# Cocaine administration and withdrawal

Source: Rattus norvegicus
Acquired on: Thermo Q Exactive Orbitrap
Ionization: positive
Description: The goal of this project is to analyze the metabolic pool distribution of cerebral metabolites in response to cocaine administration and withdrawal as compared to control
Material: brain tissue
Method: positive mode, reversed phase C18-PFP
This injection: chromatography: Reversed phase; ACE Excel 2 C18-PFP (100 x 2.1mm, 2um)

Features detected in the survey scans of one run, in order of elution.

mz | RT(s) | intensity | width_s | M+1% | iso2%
807.1 | 173 | 6.1e4 | 4 | - | -
595.8 | 173 | 6.1e4 | 2 | - | -
670.9 | 173 | 5.5e4 | 3 | - | -
529.4 | 173 | 5.2e4 | 2 | - | -
977.8 | 173 | 5.0e4 | 3 | - | -
327.2 | 173 | 4.7e4 | 2 | - | -
992.9 | 173 | 4.6e4 | 3 | - | -
763.6 | 173 | 4.5e4 | 8 | - | -
932.6 | 173 | 4.0e4 | 3 | - | -
627.5 | 173 | 1.4e5 | 2 | - | -
583.7 | 173 | 1.3e5 | 4 | - | -
567.3 | 173 | 9.7e4 | 3 | - | -
668.4 | 173 | 7.4e4 | 2 | - | -
779.2 | 173 | 6.5e4 | 7 | - | -
692.7 | 173 | 6.1e4 | 5 | - | -
557.4 | 173 | 6.0e4 | 3 | - | -
646.5 | 173 | 5.6e4 | 3 | - | -
873.3 | 173 | 5.4e4 | 4 | - | -
929.7 | 173 | 5.2e4 | 2 | - | -
467.6 | 173 | 5.2e4 | 2 | - | -
405.5 | 173 | 5.1e4 | 2 | - | -
857.3 | 173 | 5.0e4 | 5 | 84 | -
825.0 | 173 | 4.7e4 | 5 | - | -
832.0 | 173 | 4.6e4 | 8 | - | -
859.1 | 173 | 4.3e4 | 3 | - | -
468.5 | 174 | 1.1e5 | 3 | - | -
669.6 | 174 | 1.1e5 | 3 | 59 | -
862.4 | 174 | 7.8e4 | 5 | - | -
645.7 | 174 | 7.4e4 | 3 | - | -
980.9 | 174 | 6.8e4 | 2 | - | -
648.0 | 174 | 6.5e4 | 3 | - | -
990.5 | 174 | 6.2e4 | 3 | - | -
602.8 | 174 | 5.9e4 | 2 | 60 | -
988.4 | 174 | 4.8e4 | 4 | - | -
766.3 | 174 | 4.5e4 | 2 | - | -
685.5 | 174 | 4.3e4 | 3 | - | -
894.3 | 174 | 4.2e4 | 4 | - | -
780.9 | 174 | 4.1e4 | 4 | - | -
879.7 | 174 | 9.9e4 | 2 | - | -
822.8 | 174 | 8.8e4 | 3 | - | -
851.5 | 174 | 8.7e4 | 4 | - | -
768.8 | 174 | 8.3e4 | 5 | - | -
820.0 | 174 | 6.5e4 | 5 | - | -
528.9 | 174 | 6.1e4 | 2 | - | -
469.2 | 174 | 5.5e4 | 1 | - | -
840.2 | 174 | 5.3e4 | 3 | - | -
498.7 | 174 | 5.0e4 | 2 | - | -
575.0 | 174 | 4.9e4 | 4 | - | -
373.1 | 174 | 4.7e4 | 3 | - | -
786.0 | 174 | 4.1e4 | 2 | - | -
541.8 | 174 | 4.0e4 | 6 | - | -
624.2 | 175 | 1.7e5 | 4 | - | -
759.8 | 175 | 1.2e5 | 5 | - | -
695.2 | 175 | 1.1e5 | 4 | 31 | -
617.1 | 175 | 1.0e5 | 4 | 31 | -
768.2 | 175 | 7.4e4 | 3 | - | -
808.1 | 175 | 7.4e4 | 5 | - | -
901.3 | 175 | 4.3e4 | 7 | - | -
773.5 | 175 | 4.2e4 | 10 | - | -
755.6 | 175 | 1.3e5 | 3 | - | -
868.4 | 175 | 1.3e5 | 2 | - | -
490.6 | 175 | 1.0e5 | 3 | - | -
813.7 | 175 | 9.8e4 | 2 | - | -
558.1 | 175 | 8.3e4 | 3 | - | -
918.8 | 175 | 8.1e4 | 2 | - | -
743.1 | 175 | 7.5e4 | 4 | 53 | -
389.7 | 175 | 6.5e4 | 2 | - | -
366.2 | 175 | 6.5e4 | 2 | 35 | -
800.0 | 175 | 6.4e4 | 2 | - | -
494.0 | 175 | 5.3e4 | 3 | - | -
727.7 | 175 | 4.8e4 | 7 | - | -
570.1 | 175 | 4.8e4 | 4 | - | -
974.8 | 175 | 4.5e4 | 3 | - | -
762.7 | 175 | 4.4e4 | 4 | - | -
300.2 | 175 | 1.3e5 | 2 | 28 | -
440.8 | 175 | 1.1e5 | 2 | - | -
198.1 | 175 | 1.0e5 | 3 | - | -
439.8 | 175 | 9.5e4 | 2 | - | -
487.9 | 175 | 9.2e4 | 2 | - | -
662.8 | 175 | 7.9e4 | 4 | - | -
875.7 | 175 | 7.5e4 | 6 | - | -
924.6 | 175 | 7.3e4 | 3 | 46 | -
438.8 | 175 | 7.2e4 | 2 | - | -
687.3 | 175 | 5.9e4 | 5 | - | -
724.2 | 175 | 5.6e4 | 8 | - | -
275.5 | 175 | 4.6e4 | 2 | - | -
824.0 | 175 | 4.5e4 | 6 | - | -
860.1 | 175 | 4.4e4 | 2 | - | -
442.9 | 175 | 4.2e4 | 2 | - | -
567.0 | 176 | 1.7e5 | 3 | - | -
197.1 | 176 | 1.5e5 | 2 | - | -
740.0 | 176 | 1.1e5 | 4 | - | -
727.1 | 176 | 1.1e5 | 2 | - | -
690.1 | 176 | 1.1e5 | 2 | 38 | -
945.2 | 176 | 1.0e5 | 2 | - | -
820.9 | 176 | 1.0e5 | 4 | - | -
454.0 | 176 | 7.2e4 | 3 | - | -
612.9 | 176 | 7.1e4 | 2 | - | -
614.7 | 176 | 6.4e4 | 7 | - | -
842.3 | 176 | 5.4e4 | 6 | - | -
862.9 | 176 | 5.0e4 | 8 | - | -
715.7 | 176 | 5.0e4 | 4 | - | -
916.4 | 176 | 4.8e4 | 4 | - | -
530.0 | 176 | 1.3e5 | 2 | 45 | -
972.3 | 176 | 1.2e5 | 2 | - | -
846.0 | 176 | 1.0e5 | 5 | - | -
705.1 | 176 | 8.6e4 | 4 | - | -
142.2 | 176 | 5.9e4 | 2 | - | -
567.7 | 176 | 5.2e4 | 8 | - | -
561.2 | 176 | 4.6e4 | 6 | - | -
219.2 | 176 | 4.6e4 | 6 | - | -
607.8 | 176 | 4.5e4 | 4 | - | -
942.6 | 176 | 4.4e4 | 6 | - | -
236.2 | 176 | 4.3e4 | 2 | - | -
648.5 | 176 | 4.2e4 | 2 | - | -
233.1 | 177 | 1.6e5 | 2 | - | -
657.1 | 177 | 1.4e5 | 2 | 60 | -
845.6 | 177 | 1.2e5 | 4 | - | -
249.9 | 177 | 1.0e5 | 2 | - | -
917.9 | 177 | 9.3e4 | 2 | - | -
776.0 | 177 | 7.3e4 | 4 | - | -
461.5 | 177 | 6.6e4 | 4 | - | -
653.1 | 177 | 6.6e4 | 5 | - | -
848.2 | 177 | 6.1e4 | 2 | - | -
615.3 | 177 | 6.0e4 | 2 | - | -
844.0 | 177 | 5.4e4 | 4 | - | -
978.3 | 177 | 5.3e4 | 3 | - | -
761.4 | 177 | 5.3e4 | 6 | - | -
647.6 | 177 | 5.3e4 | 2 | - | -
234.1 | 177 | 5.1e4 | 2 | - | -
809.9 | 177 | 4.9e4 | 8 | - | -
880.8 | 177 | 4.7e4 | 8 | - | -
950.7 | 177 | 4.7e4 | 2 | - | -
437.4 | 177 | 4.7e4 | 2 | - | -
889.6 | 177 | 4.5e4 | 4 | - | -
781.6 | 177 | 4.4e4 | 4 | - | -
591.9 | 177 | 4.3e4 | 4 | - | -
922.4 | 177 | 4.3e4 | 4 | - | -
671.9 | 177 | 4.2e4 | 6 | - | -
758.2 | 177 | 4.1e4 | 5 | - | -
975.8 | 177 | 4.0e4 | 3 | - | -
885.1 | 177 | 1.5e5 | 2 | 36 | -
776.6 | 177 | 1.3e5 | 3 | - | -
588.1 | 177 | 1.1e5 | 2 | - | -
703.7 | 177 | 1.1e5 | 3 | - | -
752.6 | 177 | 9.8e4 | 2 | 58 | -
612.5 | 177 | 8.8e4 | 2 | - | -
891.5 | 177 | 8.3e4 | 3 | - | -
699.5 | 177 | 7.5e4 | 5 | - | -
779.9 | 177 | 7.2e4 | 3 | - | -
893.0 | 177 | 6.7e4 | 6 | - | -
597.4 | 177 | 6.7e4 | 7 | - | -
934.3 | 177 | 6.6e4 | 2 | - | -
930.7 | 177 | 6.0e4 | 2 | - | -
714.9 | 177 | 5.9e4 | 3 | - | -
696.6 | 177 | 5.8e4 | 3 | - | -
601.5 | 177 | 5.4e4 | 6 | - | -
883.6 | 177 | 5.4e4 | 8 | - | -
788.0 | 177 | 5.3e4 | 2 | - | -
737.9 | 177 | 5.1e4 | 5 | - | -
629.4 | 177 | 5.0e4 | 4 | - | -
712.7 | 177 | 4.7e4 | 2 | - | -
662.0 | 177 | 4.6e4 | 10 | - | -
652.3 | 177 | 4.5e4 | 7 | - | -
976.9 | 177 | 4.3e4 | 7 | - | -
796.6 | 177 | 4.3e4 | 2 | - | -
671.5 | 177 | 4.1e4 | 7 | - | -
850.6 | 177 | 1.2e5 | 4 | 59 | -
745.9 | 177 | 1.1e5 | 2 | 55 | -
734.6 | 177 | 1.1e5 | 4 | - | -
511.0 | 177 | 1.0e5 | 4 | - | -
613.4 | 177 | 9.3e4 | 6 | - | -
788.8 | 177 | 8.6e4 | 5 | - | -
623.4 | 177 | 7.3e4 | 2 | - | -
520.0 | 177 | 7.1e4 | 5 | - | -
894.5 | 177 | 6.4e4 | 6 | - | -
968.8 | 177 | 6.0e4 | 4 | - | -
882.8 | 177 | 5.9e4 | 5 | - | -
844.6 | 177 | 5.4e4 | 2 | - | -
631.5 | 177 | 5.2e4 | 3 | - | -
755.2 | 177 | 5.2e4 | 3 | - | -
341.4 | 177 | 4.9e4 | 3 | - | -
665.5 | 177 | 4.9e4 | 3 | - | -
714.0 | 177 | 4.2e4 | 3 | - | -
677.5 | 177 | 4.1e4 | 2 | - | -
850.9 | 178 | 1.4e5 | 4 | - | -
601.1 | 178 | 1.0e5 | 4 | - | -
816.3 | 178 | 8.4e4 | 4 | - | -
610.2 | 178 | 7.1e4 | 3 | - | -
797.7 | 178 | 5.5e4 | 6 | - | -
660.3 | 178 | 5.2e4 | 10 | - | -
994.5 | 178 | 5.1e4 | 6 | - | -
621.2 | 178 | 4.3e4 | 3 | - | -
848.8 | 178 | 4.2e4 | 6 | - | -
728.9 | 178 | 1.2e5 | 3 | - | -
817.2 | 178 | 8.9e4 | 3 | - | -
884.9 | 178 | 8.5e4 | 4 | 63 | -
581.1 | 178 | 7.5e4 | 2 | - | -
818.6 | 178 | 5.7e4 | 4 | - | -
897.3 | 178 | 5.5e4 | 6 | - | -
536.0 | 178 | 4.0e4 | 9 | - | -
444.7 | 179 | 1.4e5 | 3 | - | -
995.4 | 179 | 1.3e5 | 6 | - | -
666.7 | 179 | 1.3e5 | 5 | 38 | 28
809.0 | 179 | 1.0e5 | 4 | - | -
486.3 | 179 | 8.5e4 | 2 | - | -
828.3 | 179 | 7.2e4 | 2 | 60 | -
608.5 | 179 | 7.1e4 | 4 | - | -
640.6 | 179 | 6.7e4 | 3 | - | -
262.1 | 179 | 6.0e4 | 2 | - | -
916.0 | 179 | 4.9e4 | 2 | - | -
921.7 | 179 | 4.7e4 | 4 | - | -
997.7 | 179 | 4.6e4 | 5 | - | -
858.0 | 179 | 4.0e4 | 5 | - | -
693.7 | 179 | 1.1e5 | 4 | - | -
632.7 | 179 | 1.0e5 | 2 | - | -
842.8 | 179 | 1.0e5 | 3 | - | -
582.4 | 179 | 9.3e4 | 3 | - | -
812.9 | 179 | 8.6e4 | 3 | - | -
731.3 | 179 | 8.5e4 | 3 | - | -
698.6 | 179 | 8.5e4 | 3 | - | -
813.7 | 179 | 7.9e4 | 5 | 52 | -
637.9 | 179 | 7.4e4 | 2 | - | -
659.2 | 179 | 6.4e4 | 4 | - | -
861.4 | 179 | 5.4e4 | 4 | - | -
804.4 | 179 | 4.8e4 | 6 | - | -
943.9 | 179 | 4.6e4 | 3 | - | -
706.5 | 179 | 4.4e4 | 4 | - | -
940.3 | 179 | 4.0e4 | 4 | - | -
910.1 | 179 | 1.0e5 | 5 | - | -
546.4 | 179 | 9.6e4 | 3 | - | -
811.9 | 179 | 8.9e4 | 10 | - | -
867.0 | 179 | 8.7e4 | 2 | - | -
254.0 | 179 | 7.6e4 | 3 | 29 | -
642.3 | 179 | 7.6e4 | 2 | - | -
827.4 | 179 | 7.4e4 | 4 | - | -
869.1 | 179 | 6.7e4 | 3 | - | -
831.2 | 179 | 6.4e4 | 3 | - | -
723.8 | 179 | 6.2e4 | 4 | - | -
695.8 | 179 | 6.0e4 | 3 | - | -
919.9 | 179 | 5.9e4 | 9 | - | -
716.4 | 179 | 5.8e4 | 2 | - | -
722.4 | 179 | 5.6e4 | 4 | - | -
947.2 | 179 | 5.4e4 | 3 | - | -
679.9 | 179 | 5.3e4 | 3 | - | -
990.9 | 179 | 5.2e4 | 4 | - | -
644.1 | 179 | 4.7e4 | 3 | - | -
739.3 | 179 | 4.2e4 | 2 | - | -
635.8 | 179 | 4.1e4 | 6 | - | -
911.2 | 180 | 1.2e5 | 3 | - | -
909.7 | 180 | 1.2e5 | 3 | - | -
531.8 | 180 | 1.2e5 | 2 | - | -
964.9 | 180 | 9.0e4 | 2 | - | -
852.3 | 180 | 6.1e4 | 5 | - | -
622.8 | 180 | 5.9e4 | 4 | - | -
162.1 | 180 | 5.5e4 | 33 | - | -
469.1 | 180 | 4.7e4 | 3 | - | -
615.6 | 180 | 4.1e4 | 2 | - | -
559.6 | 180 | 1.6e5 | 2 | - | -
934.0 | 180 | 7.6e4 | 4 | 66 | -
927.6 | 180 | 7.2e4 | 4 | 85 | -
970.8 | 180 | 6.6e4 | 2 | - | -
735.0 | 180 | 6.3e4 | 5 | - | -
882.2 | 180 | 6.2e4 | 5 | - | -
543.9 | 180 | 6.1e4 | 3 | 35 | -
248.2 | 180 | 5.7e4 | 2 | - | -
127.2 | 180 | 5.4e4 | 45 | - | -
901.8 | 180 | 5.3e4 | 2 | 52 | -
720.3 | 180 | 4.9e4 | 4 | - | -
805.4 | 180 | 4.8e4 | 5 | - | -
688.1 | 180 | 4.4e4 | 5 | - | -
940.8 | 180 | 4.3e4 | 7 | - | -
210.1 | 180 | 4.3e4 | 9 | - | -
711.8 | 180 | 4.3e4 | 2 | - | -
783.5 | 180 | 4.0e4 | 2 | - | -
972.4 | 181 | 1.0e5 | 3 | - | -
609.3 | 181 | 9.4e4 | 6 | - | -
673.7 | 181 | 9.2e4 | 3 | - | -
838.8 | 181 | 8.8e4 | 2 | 64 | -
788.4 | 181 | 8.4e4 | 6 | - | -
685.8 | 181 | 7.7e4 | 3 | - | -
673.0 | 181 | 7.7e4 | 2 | - | -
767.9 | 181 | 7.2e4 | 2 | - | -
619.9 | 181 | 6.7e4 | 2 | - | -
328.0 | 181 | 6.5e4 | 2 | - | -
840.9 | 181 | 6.0e4 | 6 | - | -
740.4 | 181 | 5.0e4 | 2 | - | -
229.2 | 181 | 5.0e4 | 2 | - | -
662.5 | 181 | 4.8e4 | 4 | - | -
896.1 | 181 | 4.8e4 | 6 | - | -
597.8 | 181 | 4.6e4 | 5 | - | -
836.2 | 181 | 4.6e4 | 6 | - | -
778.5 | 181 | 4.5e4 | 7 | - | -
650.5 | 181 | 4.4e4 | 2 | - | -
661.1 | 181 | 4.2e4 | 3 | - | -
614.2 | 181 | 4.1e4 | 2 | - | -
987.9 | 181 | 4.1e4 | 9 | - | -
618.0 | 181 | 1.1e5 | 2 | 64 | -
560.1 | 181 | 1.1e5 | 2 | - | -
800.9 | 181 | 1.0e5 | 4 | 50 | -
607.2 | 181 | 9.2e4 | 2 | 62 | -
211.2 | 181 | 8.0e4 | 4 | - | -
216.1 | 181 | 7.1e4 | 2 | - | -
273.1 | 181 | 6.7e4 | 2 | - | -
598.1 | 181 | 6.6e4 | 4 | - | -
808.7 | 181 | 6.5e4 | 5 | - | -
606.2 | 181 | 5.8e4 | 6 | - | -
636.9 | 181 | 5.8e4 | 4 | - | -
234.1 | 181 | 5.6e4 | 4 | - | -
700.7 | 181 | 5.6e4 | 7 | - | -
692.3 | 181 | 4.8e4 | 6 | - | -
649.2 | 181 | 4.8e4 | 4 | - | -
347.3 | 181 | 4.4e4 | 3 | - | -
212.3 | 181 | 3.9e4 | 4 | - | -
791.9 | 181 | 3.9e4 | 10 | - | -
743.6 | 181 | 1.4e5 | 4 | - | -
768.6 | 181 | 7.5e4 | 3 | - | -
346.2 | 181 | 6.8e4 | 2 | - | -
554.2 | 181 | 5.6e4 | 3 | - | -
922.8 | 181 | 5.6e4 | 5 | - | -
720.9 | 181 | 5.0e4 | 9 | - | -
725.5 | 181 | 4.9e4 | 5 | - | -
654.4 | 181 | 4.5e4 | 2 | - | -
701.6 | 181 | 4.4e4 | 4 | - | -
274.2 | 181 | 4.3e4 | 3 | - | -
878.1 | 181 | 4.2e4 | 5 | - | -
864.8 | 181 | 4.0e4 | 3 | - | -
558.2 | 182 | 1.5e5 | 2 | - | -
754.6 | 182 | 1.2e5 | 3 | - | -
603.8 | 182 | 8.7e4 | 3 | - | -
358.2 | 182 | 4.7e4 | 3 | - | -
909.2 | 182 | 4.4e4 | 9 | - | -
543.2 | 182 | 4.0e4 | 3 | - | -
726.4 | 182 | 4.0e4 | 3 | - | -
670.7 | 182 | 3.9e4 | 3 | - | -
793.1 | 182 | 1.1e5 | 4 | - | -
905.8 | 182 | 5.3e4 | 4 | 41 | -
990.4 | 182 | 5.2e4 | 3 | - | -
923.5 | 182 | 5.2e4 | 6 | 51 | -
966.1 | 182 | 4.7e4 | 3 | - | -
831.4 | 182 | 4.4e4 | 4 | - | -
462.1 | 182 | 4.1e4 | 6 | - | -
754.1 | 183 | 1.3e5 | 2 | - | -
774.0 | 183 | 8.1e4 | 1 | 59 | -
713.2 | 183 | 6.7e4 | 4 | - | -
853.9 | 183 | 6.7e4 | 4 | - | -
613.7 | 183 | 6.5e4 | 3 | - | -
251.0 | 183 | 5.3e4 | 2 | - | -
782.6 | 183 | 5.1e4 | 8 | - | -
704.3 | 183 | 4.6e4 | 7 | - | -
797.3 | 183 | 3.9e4 | 6 | - | -
828.9 | 183 | 8.9e4 | 2 | - | -
853.5 | 183 | 7.2e4 | 3 | - | -
715.4 | 183 | 7.0e4 | 5 | - | -
657.1 | 183 | 6.0e4 | 2 | - | -
95.5 | 183 | 6.0e4 | 10 | - | -
785.0 | 183 | 5.1e4 | 5 | - | -
948.9 | 183 | 4.8e4 | 2 | - | -
872.4 | 183 | 4.8e4 | 7 | - | -
917.7 | 183 | 4.1e4 | 4 | - | -
548.5 | 184 | 6.3e4 | 2 | - | -
332.3 | 184 | 5.6e4 | 2 | - | -
803.2 | 184 | 4.9e4 | 5 | - | -
690.4 | 184 | 4.8e4 | 4 | - | -
811.5 | 184 | 1.4e5 | 2 | - | -
770.3 | 184 | 1.0e5 | 3 | - | -
784.1 | 184 | 4.7e4 | 8 | - | -
827.8 | 184 | 4.2e4 | 3 | - | -
718.8 | 184 | 1.3e5 | 2 | - | -
616.5 | 184 | 1.3e5 | 3 | - | -
591.7 | 184 | 1.1e5 | 5 | 30 | -
821.5 | 184 | 9.2e4 | 3 | - | -
348.3 | 184 | 5.5e4 | 3 | - | -
883.9 | 184 | 5.4e4 | 3 | - | -
481.5 | 184 | 5.2e4 | 2 | - | -
551.5 | 184 | 4.9e4 | 3 | - | -
776.9 | 184 | 4.7e4 | 5 | - | -
887.5 | 184 | 4.4e4 | 4 | - | -
806.1 | 184 | 4.3e4 | 6 | - | -
307.3 | 184 | 4.2e4 | 2 | - | -
735.2 | 184 | 4.0e4 | 9 | - | -
691.7 | 184 | 4.0e4 | 5 | - | -
578.7 | 185 | 1.6e5 | 2 | 31 | -
279.3 | 185 | 1.4e5 | 2 | 27 | -
676.5 | 185 | 1.1e5 | 2 | 49 | -
867.2 | 185 | 9.0e4 | 2 | - | -
813.0 | 185 | 8.9e4 | 2 | - | -
578.3 | 185 | 7.7e4 | 2 | - | -
846.2 | 185 | 6.2e4 | 4 | - | -
980.8 | 185 | 5.6e4 | 4 | - | -
172.2 | 185 | 5.4e4 | 4 | - | -
931.4 | 185 | 1.5e5 | 6 | 22 | -
736.0 | 185 | 1.1e5 | 3 | - | -
275.1 | 185 | 1.1e5 | 2 | 22 | -
591.2 | 185 | 8.0e4 | 2 | - | -
352.3 | 185 | 7.8e4 | 2 | - | -
816.7 | 185 | 7.5e4 | 3 | 54 | -
589.2 | 185 | 6.9e4 | 2 | - | -
741.7 | 185 | 6.1e4 | 4 | 70 | -
765.8 | 185 | 5.1e4 | 7 | - | -
